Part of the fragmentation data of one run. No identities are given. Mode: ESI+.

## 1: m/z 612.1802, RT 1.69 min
# ProductMz	INTENSITY
149.045	239
221.084	388
239.095	138
281.051	136
285.008	239
287.007	231
355.069	544
356.070	361
357.067	999
402.983	152

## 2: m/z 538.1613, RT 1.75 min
# ProductMz	INTENSITY
281.108	82
282.106	43
283.051	124
477.846	49
505.150	309
520.048	57
521.146	999

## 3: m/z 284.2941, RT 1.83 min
# ProductMz	INTENSITY
170.218	126
184.916	90
195.067	97
222.962	316
239.223	214
241.939	105
242.835	176
248.209	275
266.282	999
267.198	794

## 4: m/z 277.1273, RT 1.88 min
# ProductMz	INTENSITY
163.150	58
171.203	99
203.089	999
216.917	47
231.039	244
232.924	79
235.856	59
236.891	75
259.183	576
260.097	79

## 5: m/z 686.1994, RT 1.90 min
# ProductMz	INTENSITY
343.004	104
355.075	149
356.104	92
357.087	92
429.061	459
430.102	391
431.047	999
667.836	141
668.663	228
669.339	84

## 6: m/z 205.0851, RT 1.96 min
# ProductMz	INTENSITY
83.089	166
133.132	210
146.927	398
149.061	999
161.881	135
164.006	623
169.094	322
177.017	223
187.066	904
188.079	788

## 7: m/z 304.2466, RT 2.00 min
# ProductMz	INTENSITY
112.981	178
164.863	151
215.175	415
243.829	201
258.249	537
260.045	465
269.137	117
276.293	106
286.044	548
287.033	999

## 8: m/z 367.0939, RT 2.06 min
# ProductMz	INTENSITY
128.954	999
144.972	564
149.162	648
149.942	697
184.890	981
264.236	669
282.000	641

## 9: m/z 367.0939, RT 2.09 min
# ProductMz	INTENSITY
307.057	40
308.987	999
340.017	413
349.095	140
350.202	39

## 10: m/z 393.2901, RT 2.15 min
# ProductMz	INTENSITY
148.975	656
150.094	615
150.965	377
262.145	259
263.096	347
279.099	295
280.191	813
281.217	999
332.943	287
375.135	581

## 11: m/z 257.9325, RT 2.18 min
# ProductMz	INTENSITY
165.169	94
185.065	175
213.139	80
214.205	76
215.042	126
217.191	157
221.259	95
239.215	263
240.164	334
241.147	999

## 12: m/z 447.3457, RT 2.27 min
# ProductMz	INTENSITY
141.016	906
149.006	122
289.097	999
307.196	742
370.922	50
386.891	62
403.722	60
428.988	221
429.980	265
431.080	573

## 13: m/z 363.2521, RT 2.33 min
# ProductMz	INTENSITY
99.128	256
148.947	155
247.097	999
265.134	198
344.895	163
346.024	72

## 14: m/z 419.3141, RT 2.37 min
# ProductMz	INTENSITY
85.078	104
127.073	455
148.911	126
275.010	999
293.113	468
359.888	46
400.913	102
401.781	81

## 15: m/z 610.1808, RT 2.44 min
# ProductMz	INTENSITY
149.045	438
221.084	563
239.095	262
281.051	376
285.009	913
299.061	361
344.975	168
355.070	999
400.983	243
418.995	171

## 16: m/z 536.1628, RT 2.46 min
# ProductMz	INTENSITY
149.045	658
167.055	124
221.084	141
223.064	126
281.051	974
299.061	999
341.018	126
344.977	219
359.028	186
415.037	549

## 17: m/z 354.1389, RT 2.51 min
# ProductMz	INTENSITY
130.980	280
188.991	131
246.174	43
247.036	999
265.041	118
310.097	31
337.002	780

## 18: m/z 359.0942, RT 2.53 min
# ProductMz	INTENSITY
225.019	70
243.041	999
271.036	363
287.081	483
315.046	882
341.086	75

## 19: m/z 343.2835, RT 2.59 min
# ProductMz	INTENSITY
255.128	99
271.059	357
282.301	128
284.743	63
298.319	97
299.097	999
311.236	96
315.104	168
325.141	606
326.155	78

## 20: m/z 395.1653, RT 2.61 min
# ProductMz	INTENSITY
280.099	90
313.067	97
323.007	253
331.168	356
339.109	608
349.247	117
351.172	188
367.207	125
376.455	217
377.236	999

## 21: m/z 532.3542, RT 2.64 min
# ProductMz	INTENSITY
319.109	46
375.172	999
431.234	814
487.297	296
532.355	39

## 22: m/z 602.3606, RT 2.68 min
# ProductMz	INTENSITY
414.286	79
415.167	74
431.315	86
487.253	999
528.943	72
557.107	129
566.637	135
567.494	164
584.373	347
585.404	439

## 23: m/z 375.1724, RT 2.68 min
# ProductMz	INTENSITY
263.047	480
319.109	999
375.172	539

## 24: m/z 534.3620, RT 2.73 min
# ProductMz	INTENSITY
320.114	47
375.172	176
376.175	616
377.178	874
431.230	49
432.237	419
433.241	999
488.300	64
489.303	424
534.364	102

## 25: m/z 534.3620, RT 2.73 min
# ProductMz	INTENSITY
432.270	74
433.260	179
488.339	182
489.312	999

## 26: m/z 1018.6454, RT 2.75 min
# ProductMz	INTENSITY
813.543	179
959.808	266
962.481	210
963.635	229
974.655	188
975.669	162
976.542	172
995.487	233
1000.460	999
1001.536	565

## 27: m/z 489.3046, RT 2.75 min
# ProductMz	INTENSITY
263.048	68
264.050	127
265.052	85
319.108	201
320.112	645
321.115	600
375.171	100
376.175	649
377.178	999
431.219	35

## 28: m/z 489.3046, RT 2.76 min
# ProductMz	INTENSITY
376.204	60
377.195	108
432.282	299
433.246	999

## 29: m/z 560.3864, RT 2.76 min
# ProductMz	INTENSITY
417.345	71
431.291	196
487.349	999
488.726	89
497.342	123
510.047	70
515.332	155
542.256	551
543.277	511
551.134	70

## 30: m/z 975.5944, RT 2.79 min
# ProductMz	INTENSITY
319.115	87
375.109	461
376.140	476
377.192	173
431.186	336
432.172	473
433.267	206
487.280	590
488.282	999
489.268	572

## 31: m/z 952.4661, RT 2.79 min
# ProductMz	INTENSITY
449.202	362
719.713	419
722.860	312
734.656	311
897.982	492
907.781	487
925.597	417
933.669	918
934.683	999
935.601	363

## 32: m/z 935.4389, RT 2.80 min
# ProductMz	INTENSITY
319.157	48
375.142	384
431.250	380
449.139	51
487.312	999
879.495	53

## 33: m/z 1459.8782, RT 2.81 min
# ProductMz	INTENSITY
973.692	812
1243.250	900
1303.005	646
1372.064	618
1404.569	500
1430.053	723
1441.670	888
1443.711	466
1448.879	492
1454.649	999

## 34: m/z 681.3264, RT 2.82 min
# ProductMz	INTENSITY
194.991	999
353.205	178
411.289	196
439.313	194
467.266	213
637.480	375
662.960	700
663.856	304
666.108	175
671.424	168

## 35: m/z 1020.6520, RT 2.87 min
# ProductMz	INTENSITY
168.923	351
311.780	305
319.091	394
398.314	275
420.108	303
533.077	527
534.080	999
547.300	291
653.622	317
776.887	283

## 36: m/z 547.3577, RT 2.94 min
# ProductMz	INTENSITY
278.080	134
295.091	324
341.131	224
487.303	686
501.811	258
521.569	154
528.539	181
529.325	999
530.369	391
542.217	267

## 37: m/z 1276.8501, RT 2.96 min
# ProductMz	INTENSITY
1213.250	644
1217.117	501
1231.431	656
1233.867	662
1243.426	461
1245.558	556
1251.558	408
1259.236	999
1260.252	631
1265.488	742

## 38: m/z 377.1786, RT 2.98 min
# ProductMz	INTENSITY
243.088	168
263.047	132
264.050	510
265.052	666
319.109	34
320.113	327
321.115	999
377.177	362

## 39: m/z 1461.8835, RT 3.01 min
# ProductMz	INTENSITY
1093.884	333
1155.557	296
1269.962	410
1418.848	354
1419.846	556
1423.281	534
1425.418	351
1444.134	999
1446.028	425
1453.388	348

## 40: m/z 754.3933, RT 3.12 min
# ProductMz	INTENSITY
268.022	999
487.266	54
488.350	70
701.671	53
709.524	45
719.397	101
735.907	113
736.661	301
737.437	498
746.465	57

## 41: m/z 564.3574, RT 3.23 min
# ProductMz	INTENSITY
104.992	308
128.953	798
133.086	999
140.068	197
160.035	283
177.112	238
186.995	552
253.024	140
268.999	364
318.025	165

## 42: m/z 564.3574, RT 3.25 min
# ProductMz	INTENSITY
400.016	146
416.032	66
417.122	41
482.039	262
483.051	81
541.898	68
547.362	999

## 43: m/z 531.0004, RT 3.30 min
# ProductMz	INTENSITY
442.971	202
448.944	843
450.061	234
487.009	999
492.955	315
494.878	211
499.683	469
500.587	519
509.424	201
513.323	503

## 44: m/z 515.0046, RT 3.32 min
# ProductMz	INTENSITY
376.040	174
431.005	223
449.946	207
456.658	277
471.096	999
483.453	241
484.297	306
493.117	311
497.159	403
506.118	345

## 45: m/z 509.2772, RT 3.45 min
# ProductMz	INTENSITY
268.901	145
410.963	561
424.101	252
447.007	236
453.270	143
465.048	259
487.130	458
490.992	999
492.054	276
500.164	546

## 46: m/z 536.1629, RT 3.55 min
# ProductMz	INTENSITY
149.045	778
167.055	158
221.084	147
281.051	862
299.061	999
326.966	117
341.017	106
344.976	349
359.028	125
415.036	230

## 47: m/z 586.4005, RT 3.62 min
# ProductMz	INTENSITY
420.996	73
431.280	104
469.260	52
487.245	999
501.266	50
503.456	50
514.257	56
554.165	66
568.550	172
569.432	83

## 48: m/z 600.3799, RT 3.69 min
# ProductMz	INTENSITY
100.112	119
114.091	999
210.050	218
226.045	33
375.171	381
431.234	236
487.294	37

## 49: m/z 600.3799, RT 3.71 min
# ProductMz	INTENSITY
431.248	114
435.086	46
469.059	61
487.283	999
501.276	67
582.254	64
583.452	53
591.355	174

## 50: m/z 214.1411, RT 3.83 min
# ProductMz	INTENSITY
134.094	86
144.156	66
156.172	97
158.052	999
168.134	167
172.183	77
179.208	219
182.157	107
196.119	702
197.180	628

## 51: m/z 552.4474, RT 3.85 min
# ProductMz	INTENSITY
387.065	371
388.107	184
445.130	261
453.333	770
467.016	231
468.151	179
490.031	314
517.243	328
534.167	999
535.230	866

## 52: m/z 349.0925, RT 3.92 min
# ProductMz	INTENSITY
149.019	143
233.140	142
247.090	390
286.904	74
289.171	153
291.114	136
305.017	210
317.125	83
331.114	999
332.179	75

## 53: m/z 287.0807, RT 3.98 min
# ProductMz	INTENSITY
177.027	999
184.177	151
196.011	62
227.041	399
228.094	38
243.206	72
255.176	213
257.013	65
269.205	221
270.164	88

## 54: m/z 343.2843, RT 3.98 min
# ProductMz	INTENSITY
123.042	350
124.076	669
170.081	328
188.091	383
240.233	885
240.985	378
255.119	736
273.075	999
286.164	449
333.279	336

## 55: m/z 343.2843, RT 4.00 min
# ProductMz	INTENSITY
119.048	456
231.125	999
240.255	297
243.098	553
255.135	367
272.821	217
285.172	337
311.152	193
325.113	726
325.976	265

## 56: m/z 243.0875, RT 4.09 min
# ProductMz	INTENSITY
173.093	130
183.105	126
187.104	122
197.226	140
199.173	243
201.177	167
207.107	105
211.136	176
225.082	999
226.192	616

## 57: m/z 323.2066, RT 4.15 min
# ProductMz	INTENSITY
113.065	327
130.997	495
135.089	101
189.100	697
207.136	277
247.084	672
262.991	158
265.231	405
305.145	999
306.210	104

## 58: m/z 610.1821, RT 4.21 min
# ProductMz	INTENSITY
149.045	171
221.084	257
239.095	113
281.050	145
285.009	261
299.061	152
355.070	999
400.983	117
415.036	97
418.995	56

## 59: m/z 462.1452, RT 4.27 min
# ProductMz	INTENSITY
347.076	34
377.898	37
401.967	52
403.264	53
418.353	46
426.051	37
427.104	45
444.135	310
445.137	999
452.793	188

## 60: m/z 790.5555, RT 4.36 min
# ProductMz	INTENSITY
452.176	128
481.478	110
507.125	107
605.597	999
606.205	89
657.470	85
703.361	117
759.718	146
766.595	102
772.606	266

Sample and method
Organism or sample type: Homo sapiens
Mass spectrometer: LTQ Orbitrap Velos
Study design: Human Calu-3 lung cells were infected with pandemic H1N1 influenza virus (Cal04) or mock-infected, and lipids were profiled over a time course. Five biological replicates per condition and time point were collected.
Material: cultured lung cells, lipid extract
Extract: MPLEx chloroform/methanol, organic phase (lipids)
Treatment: pandemic H1N1 influenza virus (Cal04)
Time: 12 h
Strain: Calu-3
Method: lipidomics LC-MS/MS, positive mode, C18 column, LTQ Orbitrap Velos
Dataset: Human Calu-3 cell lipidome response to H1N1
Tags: omics, lipidomics, H7N9
